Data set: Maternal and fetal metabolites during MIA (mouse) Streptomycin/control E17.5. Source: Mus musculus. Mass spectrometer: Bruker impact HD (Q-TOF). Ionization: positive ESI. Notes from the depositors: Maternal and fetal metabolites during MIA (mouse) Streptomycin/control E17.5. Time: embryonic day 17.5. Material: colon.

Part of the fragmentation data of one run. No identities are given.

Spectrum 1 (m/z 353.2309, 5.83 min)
peak_mz | rel. int.
---: | ---:
82.076 | 51
93.070 | 58
105.073 | 45
130.934 | 33
133.984 | 66
135.048 | 57
140.073 | 41
168.090 | 35
169.102 | 47
170.901 | 45
172.115 | 49
177.089 | 58
187.113 | 58
188.103 | 49
214.012 | 60
223.094 | 47
227.814 | 27
231.096 | 88
261.218 | 35
262.150 | 88
263.271 | 27
267.066 | 49
267.167 | 43
271.062 | 119
273.066 | 31
289.219 | 60
291.215 | 43
292.194 | 39
293.190 | 35
299.215 | 41
331.049 | 60
333.204 | 25
336.752 | 31
337.994 | 47
351.232 | 51
353.231 | 1000

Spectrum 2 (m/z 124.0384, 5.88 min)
peak_mz | rel. int.
---: | ---:
123.024 | 54
123.056 | 1000
124.039 | 286
124.060 | 160
124.085 | 113

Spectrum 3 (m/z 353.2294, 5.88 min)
peak_mz | rel. int.
---: | ---:
113.024 | 63
120.081 | 53
137.055 | 110
153.050 | 86
160.114 | 60
172.873 | 70
174.001 | 76
183.982 | 76
204.958 | 70
204.981 | 70
205.124 | 83
208.069 | 60
214.084 | 56
214.895 | 76
256.091 | 53
270.993 | 90
291.055 | 86
292.237 | 103
293.072 | 73
302.033 | 60
309.987 | 96
315.393 | 80
316.907 | 70
322.120 | 86
325.040 | 66
326.998 | 56
331.227 | 70
334.960 | 96
337.290 | 50
351.214 | 93
351.301 | 86
353.234 | 1000

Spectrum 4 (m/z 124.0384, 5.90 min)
peak_mz | rel. int.
---: | ---:
123.055 | 1000
124.039 | 313
124.059 | 136
124.082 | 90

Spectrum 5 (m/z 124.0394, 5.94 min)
peak_mz | rel. int.
---: | ---:
80.054 | 380
84.960 | 207
112.032 | 337
124.038 | 1000

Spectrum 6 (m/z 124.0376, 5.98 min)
peak_mz | rel. int.
---: | ---:
80.051 | 383
96.047 | 222
124.041 | 1000

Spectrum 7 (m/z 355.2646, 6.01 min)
peak_mz | rel. int.
---: | ---:
93.072 | 145
139.020 | 114
145.136 | 140
150.087 | 118
154.071 | 88
155.087 | 101
160.121 | 88
161.100 | 92
169.106 | 110
175.151 | 92
180.078 | 114
191.042 | 101
194.007 | 92
213.163 | 140
217.003 | 114
227.185 | 96
231.121 | 118
256.129 | 105
258.160 | 237
259.178 | 114
271.037 | 92
280.079 | 105
283.029 | 110
294.171 | 127
310.852 | 96
311.209 | 127
319.135 | 105
319.250 | 167
320.266 | 140
330.188 | 92
332.134 | 132
333.040 | 114
333.168 | 88
338.234 | 259
353.238 | 123
355.260 | 1000

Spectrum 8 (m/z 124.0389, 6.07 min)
peak_mz | rel. int.
---: | ---:
123.056 | 1000
123.079 | 64
124.042 | 329

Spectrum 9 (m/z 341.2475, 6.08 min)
peak_mz | rel. int.
---: | ---:
85.027 | 857
85.940 | 476
91.057 | 571
121.108 | 762
123.082 | 476
123.117 | 524
135.103 | 643
135.119 | 619
143.086 | 619
145.103 | 571
174.133 | 571
184.991 | 714
195.127 | 738
198.133 | 690
202.084 | 548
209.137 | 452
213.038 | 619
213.114 | 452
221.168 | 619
222.102 | 500
230.160 | 714
233.157 | 595
236.957 | 690
237.223 | 476
247.168 | 476
248.988 | 738
254.206 | 1000
260.165 | 500
275.209 | 452
283.269 | 571
287.205 | 857
294.255 | 833
304.106 | 452
309.986 | 476
323.229 | 476
339.304 | 738

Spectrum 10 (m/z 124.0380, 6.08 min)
peak_mz | rel. int.
---: | ---:
80.051 | 418
84.962 | 367
124.039 | 1000

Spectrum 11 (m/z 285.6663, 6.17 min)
peak_mz | rel. int.
---: | ---:
85.069 | 181
91.057 | 117
161.135 | 146
185.164 | 105
191.115 | 105
196.102 | 102
206.119 | 444
214.122 | 126
215.118 | 573
218.117 | 96
220.905 | 96
223.124 | 94
224.129 | 1000
231.079 | 140
233.132 | 801
239.178 | 94
242.141 | 170
253.042 | 105
263.153 | 351
263.873 | 108
272.157 | 749
274.161 | 304
283.160 | 187

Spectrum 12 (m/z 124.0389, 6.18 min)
peak_mz | rel. int.
---: | ---:
84.959 | 42
96.053 | 138
124.038 | 1000

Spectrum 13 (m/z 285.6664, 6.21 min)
peak_mz | rel. int.
---: | ---:
83.089 | 99
85.066 | 103
151.975 | 77
157.069 | 103
159.116 | 101
175.101 | 81
179.089 | 83
190.096 | 96
197.111 | 148
206.118 | 251
215.121 | 542
224.130 | 889
225.124 | 96
233.132 | 1000
236.136 | 116
239.096 | 109
242.139 | 191
251.143 | 291
251.208 | 81
252.164 | 79
254.144 | 544
254.810 | 79
260.146 | 261
261.151 | 105
262.870 | 84
263.158 | 317
264.158 | 90
269.109 | 88
272.155 | 688
274.156 | 351
283.161 | 113

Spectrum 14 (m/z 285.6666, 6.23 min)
peak_mz | rel. int.
---: | ---:
95.083 | 71
121.102 | 69
130.075 | 66
131.086 | 81
137.131 | 71
139.012 | 66
157.099 | 74
159.111 | 89
164.074 | 84
170.077 | 160
175.113 | 81
183.109 | 69
185.082 | 89
187.106 | 69
196.107 | 74
197.133 | 102
206.112 | 125
215.117 | 239
224.128 | 822
233.132 | 1000
234.127 | 115
240.911 | 69
242.137 | 361
245.112 | 79
247.267 | 79
251.145 | 186
254.144 | 267
255.140 | 84
256.141 | 66
259.213 | 74
260.150 | 188
263.151 | 293
272.160 | 410
274.154 | 214

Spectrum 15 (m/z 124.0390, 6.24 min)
peak_mz | rel. int.
---: | ---:
80.052 | 118
124.041 | 1000

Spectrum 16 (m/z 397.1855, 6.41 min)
peak_mz | rel. int.
---: | ---:
96.089 | 85
121.060 | 72
129.102 | 117
159.114 | 65
163.109 | 94
195.017 | 68
197.096 | 68
213.125 | 81
213.172 | 88
217.089 | 68
230.988 | 65
232.939 | 130
234.149 | 91
259.171 | 98
286.974 | 81
295.000 | 68
311.152 | 75
313.207 | 65
316.919 | 68
317.142 | 85
320.112 | 137
320.985 | 62
326.083 | 94
334.876 | 65
339.221 | 62
342.026 | 98
357.779 | 104
372.201 | 62
374.263 | 130
377.253 | 72
377.297 | 127
379.054 | 72
379.146 | 65
395.030 | 68
395.199 | 68
397.186 | 1000

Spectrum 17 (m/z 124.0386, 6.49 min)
peak_mz | rel. int.
---: | ---:
102.970 | 198
110.038 | 385
124.041 | 1000

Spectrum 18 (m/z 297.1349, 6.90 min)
peak_mz | rel. int.
---: | ---:
93.067 | 153
99.043 | 97
111.045 | 93
125.061 | 125
131.002 | 204
133.066 | 1000
138.103 | 120
149.094 | 65
151.068 | 97
167.026 | 107
171.120 | 120
219.019 | 88
231.102 | 102
232.927 | 93
244.108 | 111
246.948 | 97
249.032 | 125
251.063 | 74
254.016 | 93
257.002 | 116
257.248 | 130
259.215 | 83
261.177 | 102
262.966 | 148
272.968 | 102
279.220 | 111
279.244 | 153
280.240 | 93
295.234 | 83
297.137 | 190

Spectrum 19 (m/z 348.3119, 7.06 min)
peak_mz | rel. int.
---: | ---:
86.066 | 44
97.065 | 30
111.120 | 27
115.052 | 44
132.103 | 21
134.069 | 30
149.133 | 27
151.093 | 44
162.113 | 40
166.111 | 23
177.127 | 37
189.092 | 40
194.097 | 31
216.082 | 46
242.956 | 36
256.262 | 116
257.270 | 39
260.911 | 29
261.260 | 33
273.168 | 73
273.833 | 16
276.214 | 27
286.919 | 33
291.082 | 24
300.296 | 177
300.898 | 24
302.675 | 39
303.167 | 31
304.683 | 27
308.091 | 44
310.949 | 61
324.019 | 44
338.719 | 50
348.313 | 1000

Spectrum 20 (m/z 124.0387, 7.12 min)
peak_mz | rel. int.
---: | ---:
107.063 | 417
124.040 | 1000

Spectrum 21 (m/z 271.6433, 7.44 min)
peak_mz | rel. int.
---: | ---:
81.063 | 299
104.107 | 1000
112.987 | 313
118.921 | 328
125.002 | 702
135.006 | 373
136.930 | 821
139.027 | 433
143.039 | 284
156.981 | 388
171.052 | 448
181.966 | 269
184.076 | 627
192.958 | 642
198.965 | 582
209.135 | 403
216.981 | 911
231.961 | 313
234.228 | 313
236.943 | 313
240.103 | 388
240.136 | 597
246.983 | 657
251.302 | 418
253.213 | 478
258.037 | 791
262.872 | 627
263.108 | 313
263.143 | 552

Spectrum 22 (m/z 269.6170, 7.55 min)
peak_mz | rel. int.
---: | ---:
82.979 | 541
95.081 | 361
104.107 | 410
107.088 | 377
135.082 | 443
137.051 | 262
138.054 | 328
154.943 | 475
172.950 | 754
175.145 | 672
185.005 | 459
191.043 | 590
196.228 | 688
219.059 | 475
227.084 | 1000
228.937 | 443
228.988 | 590
231.059 | 361
231.097 | 377
236.090 | 902
243.760 | 377
245.104 | 885
246.855 | 295
257.105 | 541

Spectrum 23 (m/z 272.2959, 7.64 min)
peak_mz | rel. int.
---: | ---:
85.100 | 20
97.099 | 12
131.077 | 10
135.003 | 8
150.093 | 14
160.108 | 11
179.145 | 14
192.997 | 13
193.197 | 11
196.923 | 7
197.078 | 11
198.088 | 11
199.121 | 12
199.960 | 7
201.073 | 12
203.255 | 11
211.149 | 12
212.942 | 12
216.977 | 11
217.032 | 8
229.083 | 13
230.238 | 13
231.105 | 10
235.214 | 7
237.216 | 9
241.144 | 25
242.163 | 14
244.281 | 14
245.048 | 7
256.001 | 11
256.263 | 10
258.111 | 11
270.187 | 13
270.274 | 11
272.296 | 1000

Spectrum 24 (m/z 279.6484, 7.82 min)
peak_mz | rel. int.
---: | ---:
85.107 | 91
86.097 | 287
104.110 | 84
125.001 | 259
131.003 | 136
136.930 | 107
139.030 | 103
147.117 | 77
149.012 | 84
154.943 | 115
167.047 | 84
172.946 | 98
180.960 | 196
181.026 | 241
184.075 | 831
185.080 | 134
198.945 | 68
198.967 | 167
210.970 | 121
216.985 | 180
224.102 | 104
240.101 | 1000
241.109 | 99
246.988 | 99
250.187 | 65
257.102 | 79
270.147 | 118

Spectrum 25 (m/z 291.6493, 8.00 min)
peak_mz | rel. int.
---: | ---:
86.100 | 157
104.106 | 200
125.002 | 249
125.099 | 168
131.003 | 395
136.931 | 395
137.006 | 211
149.017 | 195
150.033 | 292
152.177 | 173
158.039 | 168
167.047 | 270
181.020 | 157
182.007 | 178
183.118 | 146
184.074 | 1000
198.972 | 351
203.064 | 200
210.974 | 178
228.979 | 189
240.039 | 243
240.101 | 151
240.763 | 324
253.854 | 157
290.140 | 173

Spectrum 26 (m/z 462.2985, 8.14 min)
peak_mz | rel. int.
---: | ---:
81.070 | 21
121.103 | 20
123.120 | 13
142.033 | 16
155.012 | 16
188.932 | 20
198.056 | 22
290.286 | 323
291.286 | 42
308.294 | 154
309.300 | 40
388.264 | 62
444.285 | 51
445.289 | 21
462.299 | 1000

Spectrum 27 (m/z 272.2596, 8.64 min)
peak_mz | rel. int.
---: | ---:
102.031 | 42
104.099 | 85
109.099 | 50
118.919 | 44
151.148 | 56
154.942 | 119
158.029 | 56
161.047 | 42
162.942 | 66
166.918 | 47
178.051 | 48
184.076 | 252
190.969 | 44
198.971 | 76
210.971 | 59
211.972 | 42
228.982 | 70
244.265 | 237
254.244 | 114
258.040 | 44
261.142 | 38
272.258 | 1000

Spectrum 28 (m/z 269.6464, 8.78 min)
peak_mz | rel. int.
---: | ---:
118.920 | 88
120.040 | 68
149.133 | 75
174.986 | 65
178.093 | 101
184.116 | 49
185.142 | 101
186.120 | 75
190.966 | 75
199.141 | 120
215.160 | 68
218.131 | 130
229.142 | 58
242.187 | 49
244.219 | 114
244.264 | 1000
248.946 | 133
254.250 | 302
258.964 | 104

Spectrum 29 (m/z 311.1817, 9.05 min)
peak_mz | rel. int.
---: | ---:
81.072 | 401
83.088 | 164
99.115 | 243
111.118 | 175
125.000 | 260
145.980 | 169
167.047 | 153
172.948 | 147
184.073 | 661
198.969 | 345
211.936 | 164
214.940 | 311
226.927 | 175
228.984 | 198
231.928 | 192
237.989 | 232
254.010 | 164
256.002 | 870
258.011 | 147
258.038 | 169
267.266 | 311
268.284 | 198
272.991 | 362
289.156 | 169
289.835 | 203
290.115 | 147
291.171 | 469
292.268 | 299
293.270 | 209
297.906 | 164
299.165 | 147
299.677 | 1000
300.677 | 164
307.165 | 356

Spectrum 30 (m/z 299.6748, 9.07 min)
peak_mz | rel. int.
---: | ---:
85.067 | 97
87.102 | 109
104.106 | 333
105.113 | 97
125.002 | 210
131.003 | 97
133.106 | 105
136.934 | 498
139.036 | 217
153.132 | 120
166.067 | 97
167.044 | 112
184.074 | 756
190.963 | 262
199.985 | 116
231.095 | 101
239.012 | 135
240.107 | 183
243.222 | 135
258.285 | 116
270.013 | 165
281.856 | 116
282.167 | 135
290.811 | 131
290.896 | 139
290.927 | 105
291.175 | 678
299.672 | 1000

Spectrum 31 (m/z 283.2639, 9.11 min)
peak_mz | rel. int.
---: | ---:
83.090 | 260
84.950 | 427
88.040 | 521
97.103 | 604
104.106 | 760
111.088 | 354
111.117 | 281
114.089 | 312
118.891 | 344
125.001 | 302
134.088 | 302
139.037 | 427
149.017 | 260
153.118 | 396
154.947 | 583
163.153 | 396
172.955 | 292
173.109 | 469
184.075 | 854
215.975 | 271
228.983 | 698
246.991 | 1000
248.246 | 458
258.041 | 271
265.250 | 698
270.013 | 438
281.694 | 312

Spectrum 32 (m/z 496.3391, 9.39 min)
peak_mz | rel. int.
---: | ---:
88.041 | 128
89.060 | 84
104.107 | 230
124.120 | 87
128.022 | 96
142.031 | 102
145.093 | 108
155.011 | 212
177.113 | 134
184.074 | 1000
269.248 | 96
279.704 | 87
299.236 | 113
321.336 | 105
321.730 | 110
322.323 | 99
355.322 | 381
356.330 | 87
395.210 | 96
409.351 | 90
413.342 | 110
426.212 | 87
437.341 | 87
439.337 | 119
440.362 | 128
450.286 | 102
452.546 | 90
478.338 | 198
479.346 | 102
493.310 | 140
493.351 | 305
493.852 | 122
494.284 | 180
494.358 | 84
494.565 | 99
496.338 | 988

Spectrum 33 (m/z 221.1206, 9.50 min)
peak_mz | rel. int.
---: | ---:
79.052 | 79
91.053 | 103
95.086 | 51
105.073 | 82
112.993 | 69
117.071 | 51
122.047 | 67
122.106 | 79
129.069 | 64
131.003 | 151
132.002 | 79
141.031 | 62
147.117 | 51
149.013 | 203
155.126 | 46
157.092 | 64
158.067 | 77
159.119 | 33
167.020 | 79
175.096 | 87
181.060 | 85
182.054 | 49
186.047 | 77
191.036 | 44
193.110 | 64
207.060 | 100
212.117 | 41
221.121 | 1000

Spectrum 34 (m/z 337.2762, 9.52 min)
peak_mz | rel. int.
---: | ---:
81.073 | 96
95.083 | 63
97.065 | 57
121.060 | 65
121.104 | 37
125.100 | 57
135.109 | 43
137.136 | 51
139.118 | 61
140.046 | 51
161.134 | 37
166.133 | 37
179.179 | 39
221.118 | 67
231.099 | 31
249.125 | 57
259.075 | 55
261.100 | 47
262.154 | 45
263.231 | 65
269.072 | 37
279.236 | 25
281.199 | 27
315.176 | 96
319.246 | 43
333.130 | 43
335.221 | 51
335.256 | 31
335.290 | 51
335.391 | 25
337.274 | 1000

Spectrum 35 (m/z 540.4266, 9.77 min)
peak_mz | rel. int.
---: | ---:
135.117 | 39
155.017 | 37
169.055 | 34
169.088 | 183
184.076 | 50
197.084 | 76
255.292 | 35
256.260 | 48
262.257 | 61
270.282 | 666
271.284 | 98
288.292 | 42
297.170 | 118
337.205 | 60
339.218 | 125
340.222 | 56
346.917 | 32
355.331 | 34
357.229 | 50
367.316 | 294
368.327 | 146
396.353 | 78
398.745 | 35
399.776 | 67
400.133 | 47
400.276 | 122
401.272 | 46
407.760 | 44
408.769 | 35
457.354 | 36
478.335 | 110
479.345 | 53
503.320 | 43
507.497 | 46
526.565 | 43
540.428 | 1000

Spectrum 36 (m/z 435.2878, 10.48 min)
peak_mz | rel. int.
---: | ---:
113.000 | 190
169.027 | 1000
187.038 | 53
435.286 | 161

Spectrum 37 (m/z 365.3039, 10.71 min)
peak_mz | rel. int.
---: | ---:
87.043 | 20
93.060 | 22
101.063 | 23
133.102 | 18
147.115 | 13
152.056 | 18
152.083 | 31
184.052 | 14
184.076 | 49
253.093 | 17
263.243 | 30
264.275 | 20
309.201 | 15
309.260 | 18
318.145 | 12
357.311 | 22
362.921 | 10
363.185 | 15
363.222 | 15
363.285 | 124
365.304 | 1000

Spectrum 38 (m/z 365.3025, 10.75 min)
peak_mz | rel. int.
---: | ---:
99.113 | 59
109.099 | 47
147.121 | 75
159.119 | 59
161.136 | 47
169.975 | 41
182.072 | 43
184.071 | 124
185.149 | 39
221.149 | 61
241.081 | 36
249.133 | 32
263.236 | 39
264.269 | 81
275.715 | 43
285.185 | 49
292.742 | 45
294.923 | 28
295.142 | 39
296.105 | 36
305.240 | 59
322.907 | 65
339.201 | 34
343.277 | 43
357.228 | 61
363.187 | 32
363.285 | 511
365.302 | 1000

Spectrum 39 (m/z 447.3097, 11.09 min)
peak_mz | rel. int.
---: | ---:
113.002 | 14
122.041 | 18
151.880 | 13
155.010 | 18
160.999 | 14
162.951 | 17
169.029 | 23
175.160 | 16
183.042 | 39
187.014 | 16
202.142 | 26
203.019 | 17
210.090 | 23
217.935 | 17
223.097 | 45
232.099 | 16
240.021 | 14
243.930 | 17
264.243 | 20
268.795 | 18
269.241 | 16
286.213 | 14
318.007 | 19
339.294 | 19
385.349 | 23
389.205 | 16
403.761 | 18
422.249 | 19
424.763 | 21
427.358 | 18
444.255 | 17
444.305 | 23
445.271 | 31
445.305 | 23
445.392 | 18
447.309 | 1000

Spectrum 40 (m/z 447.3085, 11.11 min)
peak_mz | rel. int.
---: | ---:
85.109 | 16
141.073 | 14
155.016 | 16
163.151 | 14
169.027 | 59
183.040 | 36
184.046 | 13
184.071 | 13
194.011 | 18
199.002 | 17
212.129 | 14
226.088 | 14
227.043 | 15
232.087 | 16
241.118 | 17
254.867 | 12
269.099 | 13
272.137 | 17
278.987 | 14
295.298 | 15
336.823 | 12
337.100 | 24
337.275 | 34
361.126 | 13
384.209 | 13
386.226 | 35
399.237 | 12
426.311 | 21
426.825 | 14
428.403 | 16
433.098 | 13
440.417 | 15
444.259 | 13
445.126 | 14
445.240 | 75
447.308 | 1000
